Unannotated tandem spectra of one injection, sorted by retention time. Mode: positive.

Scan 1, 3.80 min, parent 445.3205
133.088=951, 145.036=768, 171.028=222, 177.058=558, 189.080=289, 195.053=375, 207.081=478, 215.101=387, 239.125=448, 251.101=471, 295.112=336, 332.084=1000, 333.051=288, 339.128=448, 357.145=871, 358.192=185, 401.170=641, 427.151=327

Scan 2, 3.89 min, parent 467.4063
212.910=154, 215.075=202, 218.959=201, 255.084=104, 260.991=249, 286.085=100, 301.240=206, 361.183=305, 379.057=279, 405.152=304, 406.053=123, 421.959=107, 423.099=1000, 423.274=236, 425.044=129, 437.054=150, 442.160=145, 449.318=159

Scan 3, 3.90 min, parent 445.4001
133.057=825, 145.078=415, 163.067=126, 171.018=165, 177.058=570, 188.993=608, 195.075=255, 207.023=230, 215.092=394, 239.129=315, 251.077=591, 283.089=206, 295.137=318, 339.135=376, 357.157=1000, 401.183=673, 402.228=173, 427.162=160

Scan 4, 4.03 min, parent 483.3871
233.055=603, 333.972=833, 336.397=560, 339.991=474, 351.203=674, 395.994=646, 396.931=500, 398.118=491, 398.896=970, 420.996=1000, 424.190=638, 459.244=559, 459.555=500, 460.201=555, 466.143=640, 467.100=993, 468.428=477, 473.929=510

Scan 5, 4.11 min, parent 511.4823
215.054=53, 257.022=60, 261.209=70, 273.116=63, 337.053=93, 343.084=66, 375.116=73, 377.053=78, 395.990=59, 405.187=278, 423.178=87, 449.203=79, 467.230=1000, 468.087=127, 468.398=115, 469.303=50, 493.211=151

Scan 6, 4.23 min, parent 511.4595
261.068=244, 273.022=97, 287.053=156, 305.085=126, 317.245=117, 379.336=133, 394.930=108, 405.094=196, 406.272=94, 430.115=212, 449.265=214, 467.112=1000, 468.100=453, 468.383=319, 469.178=175, 472.126=120, 472.711=318, 488.464=99

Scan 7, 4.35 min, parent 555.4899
257.116=184, 305.053=159, 331.053=204, 335.085=270, 361.107=406, 362.084=149, 378.210=148, 379.084=261, 423.209=253, 449.111=403, 472.146=133, 493.120=226, 494.143=346, 511.115=1000, 512.021=245, 512.308=231, 537.216=477, 538.199=281

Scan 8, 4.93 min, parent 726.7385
663.268=305, 664.243=145, 665.292=76, 708.888=45, 709.305=1000, 710.306=289

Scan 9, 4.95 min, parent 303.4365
143.152=154, 149.070=149, 164.921=156, 173.094=353, 191.048=980, 197.130=177, 199.189=154, 225.055=311, 233.082=354, 235.049=1000, 244.098=363, 257.131=277, 259.136=179, 271.091=599, 272.109=144, 275.127=485, 285.082=509, 286.094=812

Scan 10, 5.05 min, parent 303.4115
149.144=209, 155.020=224, 165.034=180, 173.165=284, 191.020=979, 197.086=171, 207.091=155, 225.114=374, 233.070=329, 235.057=1000, 244.010=316, 253.046=169, 257.112=258, 271.085=847, 272.098=170, 275.115=480, 285.113=736, 286.062=476

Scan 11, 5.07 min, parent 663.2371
336.104=55, 341.096=259, 342.108=152, 343.088=1000, 344.092=162, 359.081=53, 388.141=70, 396.037=89, 549.221=80, 619.267=44

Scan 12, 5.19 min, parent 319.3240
153.020=46, 155.022=207, 161.076=95, 179.083=139, 189.053=63, 205.015=72, 207.086=132, 223.052=107, 255.121=52, 257.131=86, 269.110=127, 301.095=1000, 302.086=120

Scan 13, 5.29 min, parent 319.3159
152.957=55, 155.001=198, 161.079=79, 179.103=163, 189.025=110, 204.961=67, 207.052=150, 223.077=155, 241.089=58, 246.070=48, 255.097=48, 257.084=126, 269.049=167, 283.023=74, 287.153=69, 301.079=1000, 302.088=192

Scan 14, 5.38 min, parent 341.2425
185.834=48, 224.085=54, 231.084=41, 257.959=107, 265.009=139, 280.134=103, 284.991=61, 292.959=52, 297.080=1000, 298.051=436, 308.021=50, 321.015=197, 323.076=627, 324.056=138, 330.272=70, 333.874=86

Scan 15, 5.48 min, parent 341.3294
132.959=72, 184.082=41, 258.896=51, 268.116=75, 279.084=217, 282.241=67, 295.147=179, 297.075=1000, 298.094=172, 306.147=420, 309.026=68, 322.145=41, 323.079=598, 324.147=53, 325.085=244

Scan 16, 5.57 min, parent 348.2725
181.999=57, 311.152=74, 312.144=53, 329.215=264, 330.133=1000, 331.119=200

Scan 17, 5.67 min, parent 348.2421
182.001=177, 312.106=90, 330.143=1000, 331.163=208

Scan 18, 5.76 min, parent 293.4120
229.032=52, 239.024=75, 257.048=1000, 258.047=228, 275.031=986, 276.030=141

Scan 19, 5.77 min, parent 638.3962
341.177=41, 503.968=126, 522.007=49, 539.997=143, 541.071=64, 557.983=205, 558.967=149, 601.963=240, 602.996=88, 619.990=1000, 621.054=391, 621.943=93, 622.252=68

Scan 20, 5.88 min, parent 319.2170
155.034=106, 179.083=102, 181.041=93, 189.075=57, 195.020=55, 207.042=82, 223.123=60, 251.064=46, 255.123=51, 257.112=49, 269.079=68, 283.060=47, 287.122=425, 288.122=84, 299.089=271, 300.146=48, 301.081=1000, 302.114=146

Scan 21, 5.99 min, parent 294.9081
105.081=204, 129.033=786, 147.102=1000, 165.045=139, 193.044=185, 231.100=68, 239.022=62, 257.032=578, 258.040=122, 258.958=41, 275.039=880, 276.065=121, 277.122=162

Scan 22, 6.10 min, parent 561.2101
313.018=73, 325.003=711, 325.989=135, 453.076=203, 454.067=75, 471.069=230, 481.062=162, 497.047=402, 498.017=120, 499.043=341, 499.988=146, 506.987=74, 515.050=633, 515.994=256, 517.066=110, 525.075=74, 543.045=1000, 544.002=354

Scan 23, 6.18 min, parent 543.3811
278.994=64, 324.978=1000, 326.000=168, 499.019=107, 515.014=75, 525.019=41

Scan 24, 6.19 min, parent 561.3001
324.970=782, 325.990=151, 453.047=161, 454.015=61, 471.048=213, 481.033=96, 487.055=61, 497.023=377, 497.976=99, 499.025=321, 499.998=83, 507.004=67, 514.997=645, 515.996=202, 517.073=76, 543.009=1000, 544.021=402, 544.990=97

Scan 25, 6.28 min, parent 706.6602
341.099=230, 342.059=60, 380.357=69, 385.164=40, 387.157=254, 388.166=108, 389.143=65, 398.305=313, 399.339=48, 489.024=48, 560.335=1000, 561.312=291, 562.397=45

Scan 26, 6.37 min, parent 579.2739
445.083=42, 471.095=99, 473.043=81, 487.043=128, 488.039=44, 515.024=78, 517.072=67, 533.028=1000, 533.992=284, 535.055=51, 560.964=107

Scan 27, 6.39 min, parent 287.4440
133.080=161, 138.980=164, 157.029=137, 161.059=121, 180.978=108, 193.015=115, 199.087=150, 204.977=105, 217.071=229, 223.190=106, 231.021=510, 233.036=1000, 241.019=242, 244.995=546, 251.020=221, 259.127=319, 269.118=663, 270.151=104

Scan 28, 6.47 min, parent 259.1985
159.116=99, 184.991=113, 187.102=661, 191.025=374, 212.900=148, 214.999=77, 215.146=57, 216.959=163, 231.022=106, 240.961=1000, 243.872=399

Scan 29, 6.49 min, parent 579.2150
319.096=59, 320.131=40, 471.051=75, 473.081=78, 487.077=81, 515.060=65, 517.024=70, 533.017=1000, 534.016=209, 535.017=53, 560.015=72, 561.021=154, 561.911=52

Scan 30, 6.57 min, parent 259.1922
145.022=206, 185.022=116, 187.085=1000, 189.084=94, 191.038=345, 193.053=194, 200.053=174, 212.804=164, 213.008=108, 216.926=49, 231.084=137, 235.021=111, 240.941=556

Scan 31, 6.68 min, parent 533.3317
284.997=354, 285.966=87, 341.074=69, 453.113=324, 454.073=147, 471.017=348, 472.071=113, 486.956=116, 488.016=73, 489.033=370, 489.933=65, 491.070=80, 497.018=724, 497.980=142, 514.012=76, 515.013=1000, 515.980=283, 517.016=165

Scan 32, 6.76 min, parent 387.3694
163.032=82, 229.114=1000, 230.094=138, 247.113=193, 369.140=316, 370.119=63

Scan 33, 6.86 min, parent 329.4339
119.082=91, 147.089=89, 187.130=177, 189.109=154, 221.078=68, 235.147=66, 237.091=86, 247.079=66, 251.128=136, 255.098=78, 265.112=65, 273.109=105, 275.115=86, 283.142=89, 293.129=526, 294.164=117, 311.162=1000, 312.154=306

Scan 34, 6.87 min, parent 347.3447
293.125=57, 311.210=181, 312.194=42, 329.155=1000, 330.164=243

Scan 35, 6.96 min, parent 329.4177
119.132=104, 145.081=106, 147.048=104, 185.114=81, 187.137=206, 189.127=180, 201.106=162, 221.021=89, 237.114=122, 247.096=121, 255.097=109, 273.096=271, 275.154=134, 287.091=84, 293.155=423, 294.154=108, 311.158=1000, 312.153=199

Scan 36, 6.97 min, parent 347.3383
311.178=114, 329.188=1000, 330.154=240

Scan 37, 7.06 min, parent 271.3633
125.145=497, 132.991=607, 158.146=196, 169.053=243, 187.021=131, 197.021=115, 200.147=1000, 201.147=483, 209.178=189, 225.053=591, 227.110=613, 232.053=116, 233.037=652, 235.146=281, 244.085=256, 251.147=300, 253.054=923, 269.178=832

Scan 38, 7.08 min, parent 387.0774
163.032=74, 229.126=711, 230.094=88, 245.062=114, 247.118=105, 341.102=47, 351.116=97, 367.111=135, 368.135=50, 369.117=1000, 370.098=171

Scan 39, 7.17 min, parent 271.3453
102.897=463, 123.147=374, 147.022=466, 159.052=178, 161.178=389, 171.053=388, 187.053=901, 202.990=302, 214.053=186, 216.053=1000, 223.085=149, 224.114=385, 235.115=298, 239.053=461, 241.172=807, 245.084=266, 251.198=989, 252.053=567

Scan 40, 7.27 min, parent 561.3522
203.039=83, 313.054=67, 341.018=410, 341.965=72, 367.012=66, 497.049=348, 498.002=121, 499.034=124, 499.989=68, 501.051=240, 502.053=67, 515.020=794, 516.029=202, 517.025=113, 525.014=1000, 526.046=284, 542.997=683, 543.981=315

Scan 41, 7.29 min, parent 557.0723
193.067=47, 306.993=1000, 308.025=243, 495.000=59, 511.010=131, 512.999=59, 538.139=92, 538.964=89, 539.150=51, 539.935=71, 541.031=252, 555.209=876

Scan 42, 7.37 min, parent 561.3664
203.054=83, 312.984=71, 340.982=387, 341.938=52, 497.024=335, 498.048=99, 499.055=116, 501.015=220, 502.014=58, 515.055=694, 515.994=215, 517.050=102, 525.007=1000, 526.012=214, 526.996=73, 543.002=655, 544.008=233, 544.975=65

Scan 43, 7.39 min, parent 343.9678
145.120=185, 147.062=119, 161.061=128, 185.117=121, 187.053=171, 251.113=124, 281.150=158, 283.145=122, 287.092=653, 291.164=238, 293.126=441, 299.267=115, 309.119=519, 311.162=559, 312.124=130, 325.135=653, 326.090=112, 327.144=1000

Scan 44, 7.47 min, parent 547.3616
217.002=163, 272.974=301, 273.978=41, 275.008=1000, 276.021=148, 459.044=57, 461.021=122, 466.993=88, 469.010=159, 483.088=49, 485.017=96, 498.074=42, 501.015=66, 510.978=123, 529.005=334, 529.983=96

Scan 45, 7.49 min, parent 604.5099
225.113=187, 301.049=166, 303.102=182, 326.219=222, 370.140=649, 460.151=153, 492.190=517, 493.182=220, 510.146=217, 537.149=162, 549.156=184, 550.209=218, 568.000=143, 573.235=186, 584.980=544, 586.176=1000, 587.019=846, 588.033=346

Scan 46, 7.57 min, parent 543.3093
175.031=194, 203.022=276, 244.993=1000, 246.007=120, 296.972=296, 298.006=89, 299.026=675, 299.990=99, 325.038=45, 337.944=61, 469.052=61, 497.024=85, 506.987=60, 515.041=316, 516.006=126, 525.020=400, 525.999=185

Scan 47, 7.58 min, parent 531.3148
217.032=204, 244.966=45, 259.023=1000, 260.029=194, 272.969=447, 274.028=66, 445.017=202, 445.974=49, 467.021=75, 469.086=42, 485.009=68, 512.987=143, 513.998=61

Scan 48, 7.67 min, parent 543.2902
175.001=256, 202.998=215, 245.006=1000, 246.010=123, 296.984=294, 297.994=47, 299.005=741, 300.034=126, 324.969=57, 497.081=51, 498.051=53, 506.988=61, 515.031=275, 516.059=129, 517.047=50, 523.948=63, 525.034=334, 526.026=85

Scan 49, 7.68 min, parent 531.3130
217.006=232, 244.997=55, 259.005=1000, 260.012=134, 272.987=331, 273.937=64, 325.026=90, 367.020=42, 445.007=158, 446.077=73, 467.074=63, 485.055=121, 485.978=41, 512.997=136, 513.947=51

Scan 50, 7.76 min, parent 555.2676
437.014=161, 438.025=63, 441.025=69, 451.051=125, 469.045=178, 483.020=112, 484.018=50, 511.019=63, 512.060=46, 513.002=80, 527.026=1000, 528.004=333, 529.030=56

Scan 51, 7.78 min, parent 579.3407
218.985=216, 259.032=264, 310.972=173, 315.001=165, 324.978=201, 355.008=162, 481.012=168, 497.010=587, 498.025=333, 498.979=487, 515.015=335, 525.011=354, 533.016=212, 543.012=1000, 544.008=378, 560.081=211, 561.003=546, 562.035=177

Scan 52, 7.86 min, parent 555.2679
437.021=138, 438.049=55, 441.022=59, 451.100=96, 469.036=155, 483.056=119, 511.042=189, 512.069=65, 513.039=92, 527.010=1000, 528.013=340, 529.070=61, 539.012=46, 539.935=54

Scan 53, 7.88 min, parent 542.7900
175.016=41, 202.968=64, 244.998=244, 298.982=227, 324.952=41, 497.033=158, 515.032=101, 523.011=1000, 524.008=352, 525.023=230, 540.990=99

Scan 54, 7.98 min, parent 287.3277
133.062=87, 139.003=129, 155.062=103, 165.052=1000, 169.066=82, 179.061=161, 183.094=114, 199.093=95, 205.101=194, 209.110=304, 211.135=151, 219.079=104, 227.109=201, 231.063=167, 237.080=101, 241.117=268, 255.100=277, 269.104=155

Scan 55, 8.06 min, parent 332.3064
135.124=97, 154.000=120, 163.983=96, 180.035=137, 182.016=495, 192.054=84, 198.001=95, 210.010=126, 223.989=96, 262.144=91, 264.045=102, 277.073=306, 278.106=115, 289.105=168, 304.149=1000, 305.131=113, 314.120=694, 315.134=158

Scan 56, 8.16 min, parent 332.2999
135.050=70, 140.001=85, 180.082=128, 182.029=468, 198.086=99, 210.085=87, 262.176=74, 264.022=77, 272.042=100, 276.123=72, 277.120=302, 278.097=82, 289.094=208, 290.104=75, 304.155=1000, 305.159=206, 314.105=722, 315.158=108

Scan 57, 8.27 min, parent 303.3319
121.096=128, 155.022=246, 163.113=634, 181.023=575, 189.110=164, 191.060=106, 195.030=143, 221.022=114, 225.087=212, 233.056=105, 247.104=190, 248.079=1000, 249.081=169, 253.059=219, 257.117=189, 259.121=448, 271.124=128, 285.131=126

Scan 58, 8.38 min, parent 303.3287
139.102=97, 148.069=166, 153.043=105, 154.990=247, 161.085=112, 163.102=791, 180.974=569, 189.042=202, 195.046=208, 207.124=212, 225.040=266, 233.081=111, 247.038=195, 248.107=1000, 249.089=208, 253.023=122, 257.073=250, 259.154=446

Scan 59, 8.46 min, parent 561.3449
244.988=89, 273.007=167, 471.036=111, 481.023=294, 482.048=131, 483.040=77, 487.094=64, 497.027=561, 498.036=153, 499.023=438, 500.023=130, 515.009=221, 516.011=98, 525.020=335, 525.998=95, 542.999=1000, 544.003=336, 545.004=86

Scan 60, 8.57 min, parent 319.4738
301.108=1000, 302.129=245

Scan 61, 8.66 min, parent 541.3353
485.027=280, 486.055=74, 498.043=76, 498.998=1000, 500.015=297, 501.042=70, 512.997=928, 514.003=252, 515.017=87, 525.969=132

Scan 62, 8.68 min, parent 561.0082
471.115=155, 481.042=441, 482.044=169, 497.047=524, 499.035=538, 500.104=215, 512.984=185, 514.018=183, 515.039=247, 515.987=165, 524.981=409, 531.011=640, 532.030=669, 532.985=171, 542.999=1000, 544.026=479, 545.025=175, 558.918=202

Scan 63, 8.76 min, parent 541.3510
485.066=249, 486.040=75, 498.018=84, 499.041=1000, 499.993=253, 501.011=62, 513.000=850, 513.992=277, 514.987=69, 523.010=67, 523.989=45, 525.013=220, 525.922=106

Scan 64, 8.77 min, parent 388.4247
208.085=62, 342.190=438, 343.213=88, 360.195=1000, 361.182=260

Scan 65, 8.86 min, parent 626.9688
323.124=192, 325.068=1000, 326.068=138

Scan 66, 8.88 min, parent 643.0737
323.085=163, 325.112=1000, 326.077=182, 341.105=225

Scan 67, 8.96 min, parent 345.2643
189.129=69, 191.138=118, 235.135=58, 237.094=55, 277.203=43, 285.201=54, 295.198=388, 296.199=120, 301.138=335, 302.132=53, 313.145=135, 327.172=1000, 328.149=232

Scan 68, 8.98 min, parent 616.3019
284.962=108, 358.011=70, 376.008=187, 598.000=1000, 598.997=352, 599.946=116

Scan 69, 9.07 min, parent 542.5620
499.032=78, 513.023=75, 523.041=132, 524.035=212, 524.998=1000, 525.973=346

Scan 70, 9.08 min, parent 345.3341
191.213=48, 240.185=72, 251.103=41, 267.142=60, 287.132=55, 295.186=123, 301.157=284, 302.117=42, 312.136=41, 313.213=90, 325.161=49, 326.185=66, 327.158=1000, 328.069=71

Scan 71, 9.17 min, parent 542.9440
273.019=41, 285.037=112, 484.998=92, 499.015=438, 500.011=120, 501.061=41, 508.002=47, 509.051=45, 513.034=291, 514.043=79, 515.086=48, 523.009=178, 524.007=221, 525.038=1000, 525.976=347, 526.989=178

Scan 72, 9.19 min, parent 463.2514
259.018=1000, 259.996=161, 270.992=435, 272.024=58, 445.225=350, 446.246=113

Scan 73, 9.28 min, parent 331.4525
147.105=45, 189.138=132, 191.161=98, 221.080=82, 253.209=81, 277.111=59, 295.182=707, 296.127=151, 313.166=1000, 314.189=227

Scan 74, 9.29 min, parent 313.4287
145.071=57, 171.055=90, 185.112=79, 187.061=136, 189.039=116, 189.204=52, 211.104=59, 225.037=62, 239.121=51, 240.115=77, 243.095=59, 253.066=112, 267.080=226, 268.287=72, 271.104=88, 277.124=109, 295.142=1000, 296.215=214

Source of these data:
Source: Fungi
MS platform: amaZon X
Preparation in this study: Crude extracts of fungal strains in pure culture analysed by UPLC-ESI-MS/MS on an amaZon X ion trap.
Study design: Crude extracts of many fungal strains isolated from plant root endosphere were profiled by UPLC-ESI-MS/MS for chemotaxonomy. Each run is a different strain in pure culture.
Setting: root endosphere isolate
Material: crude extract of pure fungal culture
Method: UPLC-ESI-MS/MS, amaZon X
Title: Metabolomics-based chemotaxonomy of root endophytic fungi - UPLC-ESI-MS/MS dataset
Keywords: Endophytes, Fungi
